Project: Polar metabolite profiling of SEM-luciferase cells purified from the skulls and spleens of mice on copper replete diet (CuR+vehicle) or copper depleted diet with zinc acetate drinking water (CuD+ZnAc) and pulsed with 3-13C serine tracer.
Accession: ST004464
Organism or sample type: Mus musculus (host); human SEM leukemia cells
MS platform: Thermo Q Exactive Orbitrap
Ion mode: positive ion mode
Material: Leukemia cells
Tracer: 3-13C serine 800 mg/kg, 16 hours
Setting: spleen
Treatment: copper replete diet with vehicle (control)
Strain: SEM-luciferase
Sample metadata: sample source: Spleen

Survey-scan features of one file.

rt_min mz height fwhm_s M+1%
8.47 179.063 2.6e5 6 -
8.47 122.081 2.5e5 6 -
8.49 104.070 9.3e5 15 -
8.49 74.023 6.0e5 10 -
8.49 198.075 4.7e5 10 -
8.49 471.005 3.7e5 8 -
8.50 308.086 1.2e6 10 -
8.50 393.083 1.1e6 14 -
8.50 281.052 7.5e5 14 -
8.50 204.132 5.2e5 8 -
8.50 168.043 5.0e5 9 -
8.50 104.121 2.6e5 6 -
8.50 667.100 2.4e5 13 -
8.52 416.045 1.2e6 18 -
8.52 155.042 7.4e5 9 -
8.52 294.072 6.2e5 9 -
8.52 284.070 4.0e5 19 -
8.52 288.109 3.7e5 8 -
8.54 221.000 6.6e5 7 -
8.54 371.023 5.3e5 23 -
8.54 115.050 3.4e5 10 -
8.56 508.077 8.1e5 8 -
8.56 473.132 7.5e5 7 -
8.58 507.044 7.6e5 10 -
8.60 440.056 1.3e6 17 -
8.60 224.073 1.1e6 13 -
8.60 130.056 7.9e5 9 -
8.60 346.046 5.8e5 17 -
8.60 587.100 5.0e5 7 -
8.60 80.049 4.1e5 9 -
8.62 273.067 1.1e6 9 -
8.62 647.112 9.6e5 14 -
8.62 192.024 6.9e5 17 -
8.62 412.019 4.3e5 11 -
8.62 245.107 4.1e5 16 -
8.64 148.073 1.2e6 10 -
8.64 85.028 1.1e6 15 -
8.64 331.056 1.1e6 16 -
8.64 104.114 7.7e5 14 -
8.64 172.060 6.2e5 18 -
